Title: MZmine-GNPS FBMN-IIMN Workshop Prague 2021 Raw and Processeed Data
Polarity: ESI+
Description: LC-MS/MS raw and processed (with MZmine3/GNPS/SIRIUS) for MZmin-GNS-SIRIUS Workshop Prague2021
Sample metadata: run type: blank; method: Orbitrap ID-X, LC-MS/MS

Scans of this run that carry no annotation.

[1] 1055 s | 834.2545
91.0571 ... 35
101.9403 ... 6
136.1543 ... 8
149.0447 ... 50
163.0052 ... 8
167.0553 ... 17
221.0855 ... 21
223.0627 ... 19
225.0432 ... 45
225.8980 ... 10
227.0213 ... 17
239.0950 ... 15
268.9784 ... 24
281.0498 ... 28
283.0309 ... 15
285.0100 ... 100
299.0618 ... 94
341.0198 ... 25
344.9751 ... 11
355.0696 ... 78
359.0286 ... 72
453.0883 ... 11
460.9515 ... 20
511.4102 ... 11
511.5658 ... 14
534.9694 ... 18

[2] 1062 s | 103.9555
58.0648 ... 20
60.0805 ... 100
62.9287 ... 17

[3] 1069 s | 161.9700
114.9208 ... 28
124.0921 ... 28
146.0961 ... 93
147.0873 ... 26
147.1042 ... 100

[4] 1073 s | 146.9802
64.9269 ... 100
79.0538 ... 3
105.9534 ... 10
123.9639 ... 18

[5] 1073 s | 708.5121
383.1471 ... 6
439.2104 ... 29
495.2733 ... 100
551.3370 ... 37
607.4005 ... 6

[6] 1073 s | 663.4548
327.0776 ... 4
383.1403 ... 17
439.2028 ... 57
495.2650 ... 100
551.3273 ... 12

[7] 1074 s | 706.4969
383.1496 ... 6
439.2133 ... 31
495.1505 ... 3
495.1890 ... 5
495.2769 ... 100
551.3406 ... 33
607.4048 ... 5

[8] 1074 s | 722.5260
89.0607 ... 11
133.0876 ... 6
383.1454 ... 6
439.2104 ... 30
495.2735 ... 100
551.3361 ... 39
551.4144 ... 3
607.4026 ... 10
611.8223 ... 3
722.5167 ... 8

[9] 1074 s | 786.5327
122.0961 ... 7
123.0912 ... 4
124.0865 ... 79
383.1405 ... 7
439.2031 ... 32
495.2651 ... 100
551.3272 ... 27
607.3900 ... 3

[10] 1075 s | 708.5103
383.1469 ... 6
439.2101 ... 29
495.2729 ... 100
497.2797 ... 3
551.3367 ... 36
607.4001 ... 6

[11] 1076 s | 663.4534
327.0776 ... 4
383.1401 ... 17
439.2025 ... 55
495.2648 ... 100
551.3270 ... 11

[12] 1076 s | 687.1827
91.0568 ... 39
114.0730 ... 6
149.0442 ... 9
223.0634 ... 63
224.0639 ... 33
225.0427 ... 74
226.0430 ... 31
227.0220 ... 23
228.0221 ... 8
268.9785 ... 18
269.9785 ... 10
281.0512 ... 43
282.0520 ... 36
283.0307 ... 7
284.0308 ... 4
285.0097 ... 64
286.0099 ... 40
299.0617 ... 100
300.0626 ... 68
303.0189 ... 4
304.0207 ... 4
341.0182 ... 8
342.0178 ... 13
355.0694 ... 64
356.0701 ... 71
359.0277 ... 24
360.0277 ... 25
430.0876 ... 6

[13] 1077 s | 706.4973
383.1469 ... 6
439.2103 ... 31
495.2730 ... 100
551.3367 ... 32
607.4000 ... 5

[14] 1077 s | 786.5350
122.0958 ... 4
124.0863 ... 75
383.1401 ... 6
439.2029 ... 30
495.2651 ... 100
551.3275 ... 26
607.3900 ... 3

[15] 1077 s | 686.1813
91.0569 ... 29
149.0441 ... 9
194.2322 ... 3
197.8355 ... 3
209.0116 ... 5
223.0634 ... 60
225.0427 ... 65
227.0217 ... 15
268.9787 ... 18
281.0515 ... 46
283.0298 ... 5
285.0098 ... 74
299.0618 ... 100
303.0217 ... 7
331.1419 ... 4
341.0172 ... 10
353.3216 ... 4
355.0696 ... 83
359.0281 ... 35
429.0899 ... 7

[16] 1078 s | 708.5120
383.1469 ... 6
439.2104 ... 29
495.2733 ... 100
551.3371 ... 36
607.4001 ... 6

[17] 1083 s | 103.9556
58.0652 ... 17
59.0731 ... 8
60.0809 ... 100
62.9292 ... 18

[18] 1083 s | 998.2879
114.0730 ... 4
149.0443 ... 31
167.0553 ... 10
221.0839 ... 7
223.0638 ... 13
225.0429 ... 21
227.0228 ... 9
239.0960 ... 5
267.0009 ... 5
268.9783 ... 23
281.0515 ... 34
283.0323 ... 4
285.0099 ... 100
299.0619 ... 58
303.0196 ... 9
324.9863 ... 8
341.0178 ... 30
342.9988 ... 4
344.9771 ... 11
355.0698 ... 65
359.0284 ... 82

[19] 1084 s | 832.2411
91.0570 ... 26
91.0619 ... 3
114.0730 ... 7
122.1582 ... 4
149.0447 ... 68
167.0553 ... 31
203.0897 ... 6
221.0844 ... 58
225.0428 ... 41
227.0219 ... 15
239.0952 ... 60
253.2513 ... 6
259.0083 ... 5
268.9782 ... 23
281.0516 ... 49
285.0101 ... 90
299.0620 ... 100
303.0222 ... 6
306.6986 ... 6
341.0194 ... 19
344.9755 ... 33
355.0699 ... 80
356.1537 ... 6
359.0284 ... 57
400.9891 ... 7
415.0360 ... 14
418.9952 ... 21
460.9517 ... 7

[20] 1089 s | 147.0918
64.9270 ... 100
105.9536 ... 17
123.9642 ... 11
147.0916 ... 5

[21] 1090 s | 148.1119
64.9270 ... 100
105.9537 ... 5
106.9570 ... 5
107.0599 ... 5
123.9640 ... 12
124.9674 ... 7
132.0809 ... 4
133.0883 ... 4
148.1118 ... 82

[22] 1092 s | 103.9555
58.0650 ... 23
59.0728 ... 7
60.0806 ... 100
62.9288 ... 97

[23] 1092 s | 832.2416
91.0573 ... 23
114.0733 ... 6
149.0449 ... 58
167.0556 ... 24
221.0847 ... 54
225.0434 ... 33
227.0226 ... 8
239.0953 ... 46
267.0012 ... 3
268.9787 ... 19
281.0518 ... 44
283.0310 ... 8
285.0102 ... 75
299.0622 ... 100
303.0213 ... 6
324.9867 ... 6
326.9653 ... 5
341.0180 ... 16
342.9969 ... 3
344.9763 ... 33
355.0697 ... 79
359.0284 ... 45
400.9856 ... 9
415.0367 ... 13
418.9952 ... 21

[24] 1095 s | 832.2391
91.0572 ... 26
114.0733 ... 6
149.0448 ... 59
167.0555 ... 24
221.0846 ... 61
225.0431 ... 38
227.0225 ... 10
239.0951 ... 45
267.0002 ... 3
268.9787 ... 21
281.0516 ... 47
283.0304 ... 8
285.0099 ... 80
299.0620 ... 100
303.0205 ... 7
324.9871 ... 5
326.9666 ... 4
339.0378 ... 3
341.0178 ... 17
342.9956 ... 4
344.9762 ... 36
355.0696 ... 78
359.0281 ... 46
373.0801 ... 3
400.9846 ... 9
415.0367 ... 14
418.9952 ... 21
460.9525 ... 4

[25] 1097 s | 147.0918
64.9270 ... 100
105.9536 ... 18
123.9642 ... 11

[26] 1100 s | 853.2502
91.0571 ... 39
149.0448 ... 40
167.0554 ... 15
223.0639 ... 27
225.0431 ... 34
268.9788 ... 25
269.9789 ... 17
281.0519 ... 33
282.0524 ... 21
283.0497 ... 15
285.0104 ... 100
286.0108 ... 59
287.0080 ... 57
288.0081 ... 18
299.0622 ... 57
300.0630 ... 44
301.0600 ... 36
341.0185 ... 17
342.0196 ... 18
343.0146 ... 17
355.0699 ... 57
356.0706 ... 58
357.0681 ... 56
358.0682 ... 29
359.0286 ... 50
360.0290 ... 49
361.0264 ... 47
362.0265 ... 23

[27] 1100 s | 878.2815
137.0002 ... 9
211.0190 ... 8
359.0564 ... 7
360.0566 ... 3
433.0744 ... 4
467.1016 ... 17
468.1021 ... 19
541.1195 ... 53
542.1204 ... 100
615.1393 ... 5
616.1393 ... 14

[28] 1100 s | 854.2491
91.0569 ... 45
149.0443 ... 48
167.0550 ... 18
223.0633 ... 23
225.0424 ... 27
227.0403 ... 19
268.9784 ... 23
270.9758 ... 22
281.0514 ... 28
282.0513 ... 18
283.0487 ... 27
285.0096 ... 87
286.0102 ... 53
287.0073 ... 100
288.0079 ... 25
299.0615 ... 56
300.0621 ... 37
301.0594 ... 69
343.0152 ... 25
355.0692 ... 45
356.0697 ... 42
357.0675 ... 87
358.0674 ... 34
359.0267 ... 36
360.0279 ... 40
361.0256 ... 82
362.0255 ... 26
363.0236 ... 20

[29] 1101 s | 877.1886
137.0001 ... 6
211.0190 ... 7
359.0556 ... 7
433.0768 ... 4
467.1014 ... 19
541.1199 ... 100
615.1389 ... 13

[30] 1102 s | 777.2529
91.0571 ... 69
114.0729 ... 20
149.0449 ... 18
167.0555 ... 36
223.0639 ... 22
225.0432 ... 36
226.0438 ... 20
227.0204 ... 11
227.0421 ... 13
268.9781 ... 20
269.9799 ... 15
270.9757 ... 19
285.0103 ... 100
286.0110 ... 64
287.0084 ... 68
288.0083 ... 28
299.0620 ... 85
300.0626 ... 82
301.0604 ... 69
302.0605 ... 27
355.0702 ... 60
356.0706 ... 63
357.0681 ... 70
358.0688 ... 44
359.0281 ... 59
360.0285 ... 73
361.0262 ... 81
362.0262 ... 42

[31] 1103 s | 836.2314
91.0570 ... 36
114.0732 ... 14
149.0448 ... 16
167.0552 ... 45
223.0638 ... 18
225.0433 ... 43
226.0441 ... 12
227.0403 ... 17
239.0952 ... 45
240.0961 ... 19
241.0928 ... 22
268.9785 ... 21
269.9784 ... 11
285.0101 ... 62
286.0108 ... 35
287.0078 ... 36
299.0619 ... 100
300.0630 ... 46
301.0600 ... 73
302.0631 ... 11
303.0195 ... 11
346.9720 ... 14
355.0698 ... 54
356.0704 ... 27
357.0672 ... 43
359.0281 ... 43
360.0287 ... 22
361.0268 ... 48

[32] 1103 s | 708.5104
383.1476 ... 6
384.1448 ... 3
439.2099 ... 20
440.2134 ... 29
495.2729 ... 48
496.2771 ... 100
551.3381 ... 12
552.3406 ... 43
608.4013 ... 7

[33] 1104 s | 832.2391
91.0570 ... 43
149.0446 ... 57
167.0554 ... 21
221.0846 ... 36
222.0843 ... 19
223.0634 ... 24
225.0432 ... 52
226.0441 ... 20
227.0215 ... 15
239.0951 ... 32
240.0965 ... 14
268.9782 ... 23
281.0514 ... 47
282.0523 ... 23
285.0104 ... 98
286.0103 ... 59
287.0074 ... 26
299.0621 ... 100
300.0628 ... 54
301.0605 ... 34
344.9757 ... 15
355.0698 ... 74
356.0699 ... 67
357.0678 ... 26
358.0691 ... 16
359.0284 ... 39
360.0279 ... 32
361.0255 ... 17

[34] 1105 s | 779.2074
91.0569 ... 13
167.0551 ... 6
225.0427 ... 6
226.0434 ... 4
227.0416 ... 4
268.9778 ... 4
270.9762 ... 5
285.0099 ... 12
286.0106 ... 11
287.0078 ... 19
288.0087 ... 10
289.0056 ... 4
299.0619 ... 12
300.0624 ... 12
301.0598 ... 22
302.0600 ... 13
303.0577 ... 5
355.0693 ... 6
356.0698 ... 7
357.0681 ... 14
358.0680 ... 12
359.0668 ... 5
360.0280 ... 7
361.0257 ... 15
362.0258 ... 12
363.0244 ... 9
364.0222 ... 4
779.2070 ... 100

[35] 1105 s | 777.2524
91.0571 ... 53
149.0447 ... 35
223.0639 ... 23
225.0430 ... 36
226.0434 ... 20
268.9788 ... 24
270.9766 ... 20
281.0516 ... 31
282.0526 ... 26
283.0493 ... 21
285.0102 ... 100
286.0107 ... 71
287.0082 ... 71
288.0083 ... 27
299.0622 ... 68
300.0629 ... 56
301.0599 ... 48
302.0604 ... 20
342.0186 ... 20
343.0154 ... 20
355.0699 ... 52
356.0704 ... 60
357.0681 ... 67
358.0685 ... 41
359.0286 ... 45
360.0291 ... 54
361.0266 ... 57
362.0266 ... 34

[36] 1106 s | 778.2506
91.0569 ... 56
114.0730 ... 16
167.0551 ... 31
223.0633 ... 18
225.0425 ... 31
227.0406 ... 18
268.9778 ... 17
270.9761 ... 24
285.0095 ... 72
286.0096 ... 45
287.0075 ... 87
288.0073 ... 27
289.0048 ... 18
299.0613 ... 61
300.0621 ... 52
301.0593 ... 100
302.0596 ... 27
303.0583 ... 20
355.0689 ... 38
356.0691 ... 37
357.0669 ... 80
358.0673 ... 30
359.0263 ... 31
359.0668 ... 20
360.0280 ... 40
361.0254 ... 88
362.0254 ... 36
363.0237 ... 26

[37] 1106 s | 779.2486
91.0569 ... 53
149.0445 ... 32
227.0403 ... 26
270.9759 ... 19
271.9768 ... 17
283.0493 ... 25
285.0097 ... 47
286.0100 ... 49
287.0074 ... 100
288.0077 ... 50
289.0068 ... 21
299.0619 ... 31
300.0627 ... 42
301.0593 ... 62
302.0602 ... 38
303.0593 ... 18
343.0149 ... 24
355.0690 ... 25
356.0697 ... 38
357.0672 ... 70
358.0682 ... 61
359.0266 ... 18
359.0669 ... 21
360.0280 ... 25
360.0700 ... 16
361.0260 ... 60
362.0260 ... 41
363.0263 ... 28

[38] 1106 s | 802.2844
89.1016 ... 3
121.9510 ... 4
135.0210 ... 8
209.0411 ... 17
210.0434 ... 7
265.8799 ... 6
283.0596 ... 12
284.0559 ... 7
325.3494 ... 7
357.0775 ... 38
358.0790 ... 21
457.3521 ... 7
467.1018 ... 40
468.1030 ... 64
541.1204 ... 50
542.1207 ... 100

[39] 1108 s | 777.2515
91.0570 ... 53
149.0447 ... 41
223.0636 ... 24
225.0429 ... 42
226.0436 ... 21
268.9785 ... 25
269.9788 ... 19
270.9763 ... 20
281.0516 ... 30
282.0523 ... 26
283.0496 ... 20
285.0101 ... 100
286.0106 ... 78
287.0079 ... 72
288.0081 ... 28
299.0619 ... 62
300.0626 ... 54
301.0602 ... 47
302.0599 ... 22
343.0150 ... 20
355.0697 ... 55
356.0703 ... 64
357.0677 ... 69
358.0679 ... 42
359.0283 ... 45
360.0283 ... 54
361.0263 ... 62
362.0263 ... 34

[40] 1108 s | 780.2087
91.0570 ... 40
93.0541 ... 16
149.0449 ... 31
151.0423 ... 17
225.0414 ... 18
225.0634 ... 17
226.0413 ... 16
227.0408 ... 21
270.9762 ... 19
283.0496 ... 28
284.0509 ... 15
285.0103 ... 26
286.0095 ... 25
287.0081 ... 73
288.0070 ... 32
289.0052 ... 31
299.0618 ... 17
301.0601 ... 57
302.0592 ... 21
303.0582 ... 30
343.0165 ... 16
357.0682 ... 48
358.0680 ... 39
359.0653 ... 49
361.0250 ... 40
362.0266 ... 28
363.0239 ... 48
780.2088 ... 100

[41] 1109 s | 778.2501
91.0572 ... 57
149.0448 ... 36
151.0417 ... 20
225.0430 ... 28
227.0418 ... 25
268.9797 ... 18
270.9763 ... 24
281.0518 ... 20
282.0522 ... 18
283.0500 ... 28
285.0106 ... 71
286.0107 ... 47
287.0081 ... 100
288.0102 ... 23
299.0620 ... 56
300.0624 ... 43
301.0601 ... 82
343.0172 ... 21
355.0703 ... 39
356.0708 ... 35
357.0681 ... 91
358.0683 ... 29
359.0273 ... 31
359.0673 ... 25
360.0290 ... 31
361.0269 ... 74
362.0272 ... 30
363.0255 ... 20

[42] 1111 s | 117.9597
58.0649 ... 100
59.0727 ... 67
59.9300 ... 6
76.9326 ... 15
94.9432 ... 9

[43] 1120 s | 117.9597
58.0648 ... 100
59.0726 ... 70
59.9299 ... 8
76.9326 ... 20
94.9431 ... 11

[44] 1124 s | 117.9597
58.0648 ... 100
59.0727 ... 69
59.9299 ... 10
76.9326 ... 23
94.9431 ... 13

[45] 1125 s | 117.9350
58.0653 ... 100
59.0731 ... 63
59.9304 ... 12
76.9331 ... 27
94.9439 ... 14

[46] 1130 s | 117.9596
58.0649 ... 100
59.0727 ... 67
59.9300 ... 12
76.9326 ... 27
94.9432 ... 14

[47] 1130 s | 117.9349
58.0648 ... 100
59.0727 ... 66
59.9299 ... 15
72.9369 ... 3
76.9326 ... 33
94.9431 ... 17

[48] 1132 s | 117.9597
58.0652 ... 100
59.0731 ... 65
59.9304 ... 13
76.9331 ... 30
94.9438 ... 15

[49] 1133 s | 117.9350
58.0649 ... 100
59.0727 ... 70
59.9300 ... 16
72.9368 ... 3
76.9326 ... 36
94.9432 ... 17

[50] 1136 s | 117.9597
58.0649 ... 100
59.0727 ... 68
59.9300 ... 12
76.9326 ... 30
94.9432 ... 14

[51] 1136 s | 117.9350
58.0653 ... 100
59.0731 ... 69
59.9304 ... 13
76.9331 ... 31
94.9438 ... 15
